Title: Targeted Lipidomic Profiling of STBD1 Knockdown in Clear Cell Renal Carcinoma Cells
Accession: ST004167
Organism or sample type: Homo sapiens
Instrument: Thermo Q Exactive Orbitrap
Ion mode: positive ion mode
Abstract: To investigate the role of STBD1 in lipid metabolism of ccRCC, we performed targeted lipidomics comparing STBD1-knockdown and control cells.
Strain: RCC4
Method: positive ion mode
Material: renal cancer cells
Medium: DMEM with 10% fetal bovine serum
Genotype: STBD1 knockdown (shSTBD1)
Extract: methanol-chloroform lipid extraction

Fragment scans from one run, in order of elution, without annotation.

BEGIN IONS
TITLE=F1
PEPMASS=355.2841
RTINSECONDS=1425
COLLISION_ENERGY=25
98.913 57
113.104 41
144.928 40
332.918 71
355.282 100
END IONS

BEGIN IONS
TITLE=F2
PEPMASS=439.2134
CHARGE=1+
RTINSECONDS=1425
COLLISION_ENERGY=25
88.113 41
97.480 6
100.210 5
102.128 100
171.646 5
198.593 6
END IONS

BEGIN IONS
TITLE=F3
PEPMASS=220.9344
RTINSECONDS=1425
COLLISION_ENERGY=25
77.409 8
90.977 100
97.483 24
140.425 9
204.385 8
END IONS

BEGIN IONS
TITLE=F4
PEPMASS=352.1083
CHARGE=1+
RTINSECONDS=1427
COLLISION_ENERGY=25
102.128 100
229.826 3
END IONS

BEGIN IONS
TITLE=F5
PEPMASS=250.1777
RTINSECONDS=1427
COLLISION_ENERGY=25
128.052 9
193.197 9
241.988 14
250.178 100
END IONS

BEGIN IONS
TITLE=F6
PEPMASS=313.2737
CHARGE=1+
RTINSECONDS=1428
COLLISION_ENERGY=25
89.097 68
98.051 64
200.250 69
244.871 100
313.273 81
END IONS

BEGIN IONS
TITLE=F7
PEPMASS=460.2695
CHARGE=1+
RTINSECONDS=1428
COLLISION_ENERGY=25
119.086 100
127.165 27
140.104 25
140.854 29
390.028 28
428.148 27
433.739 30
END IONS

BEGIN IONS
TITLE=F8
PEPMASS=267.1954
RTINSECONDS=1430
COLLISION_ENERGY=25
81.070 35
95.086 68
109.926 36
164.931 49
249.185 63
254.849 37
254.875 36
267.194 100
END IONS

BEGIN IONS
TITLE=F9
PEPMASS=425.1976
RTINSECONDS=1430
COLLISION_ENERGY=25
88.113 100
89.049 26
90.977 46
102.128 49
220.935 67
288.923 56
END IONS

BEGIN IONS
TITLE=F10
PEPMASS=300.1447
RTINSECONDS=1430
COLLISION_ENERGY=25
78.445 5
97.480 13
97.486 8
97.864 6
187.699 6
247.210 6
300.145 100
END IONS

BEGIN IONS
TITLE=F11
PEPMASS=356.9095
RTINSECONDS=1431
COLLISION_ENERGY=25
77.717 40
97.485 100
159.444 39
163.531 39
230.966 51
235.852 41
END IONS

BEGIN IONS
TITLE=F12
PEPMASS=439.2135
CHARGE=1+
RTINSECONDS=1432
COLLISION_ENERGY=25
88.113 41
97.481 11
102.128 100
110.615 6
122.755 5
216.710 5
235.847 5
END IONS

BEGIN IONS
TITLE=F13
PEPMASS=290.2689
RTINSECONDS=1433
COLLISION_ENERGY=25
90.977 14
102.980 7
122.081 8
151.153 6
242.248 16
290.269 100
END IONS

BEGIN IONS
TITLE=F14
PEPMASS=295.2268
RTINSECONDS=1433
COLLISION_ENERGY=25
97.480 49
97.485 61
164.920 45
266.894 100
295.226 47
END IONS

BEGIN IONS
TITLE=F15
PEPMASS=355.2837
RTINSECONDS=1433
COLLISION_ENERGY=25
87.778 32
95.086 38
97.482 65
247.354 38
349.529 38
355.283 100
END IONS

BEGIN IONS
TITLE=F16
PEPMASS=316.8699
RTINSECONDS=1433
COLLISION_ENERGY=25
82.446 9
97.479 10
97.485 9
175.431 8
197.535 9
248.882 14
265.349 8
266.893 100
END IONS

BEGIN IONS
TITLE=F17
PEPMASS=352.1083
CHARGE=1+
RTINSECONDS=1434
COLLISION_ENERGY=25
102.128 100
END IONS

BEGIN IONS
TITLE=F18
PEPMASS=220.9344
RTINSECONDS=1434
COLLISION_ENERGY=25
86.044 7
88.783 7
90.977 100
97.482 24
109.732 8
183.686 7
END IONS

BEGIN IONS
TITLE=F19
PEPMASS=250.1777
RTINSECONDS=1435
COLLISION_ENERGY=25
164.931 13
241.988 10
246.739 9
250.178 100
END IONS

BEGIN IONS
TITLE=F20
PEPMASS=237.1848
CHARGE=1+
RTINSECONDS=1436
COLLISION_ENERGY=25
95.086 66
193.075 53
193.899 51
237.184 100
END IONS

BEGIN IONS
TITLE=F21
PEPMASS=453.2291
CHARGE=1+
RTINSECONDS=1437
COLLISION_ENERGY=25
102.128 100
316.871 5
END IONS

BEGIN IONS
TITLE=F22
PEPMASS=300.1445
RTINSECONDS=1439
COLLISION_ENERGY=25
97.483 11
115.991 5
164.932 7
257.541 6
300.144 100
END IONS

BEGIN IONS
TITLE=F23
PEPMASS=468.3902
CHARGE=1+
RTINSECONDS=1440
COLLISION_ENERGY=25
82.752 62
89.060 100
97.482 100
110.511 72
175.877 68
END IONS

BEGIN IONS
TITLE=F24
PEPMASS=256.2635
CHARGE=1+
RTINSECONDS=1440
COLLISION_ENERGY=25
102.074 6
190.232 8
234.824 6
244.016 7
256.263 100
END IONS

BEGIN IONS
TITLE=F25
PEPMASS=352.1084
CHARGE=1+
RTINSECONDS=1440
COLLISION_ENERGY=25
102.128 100
END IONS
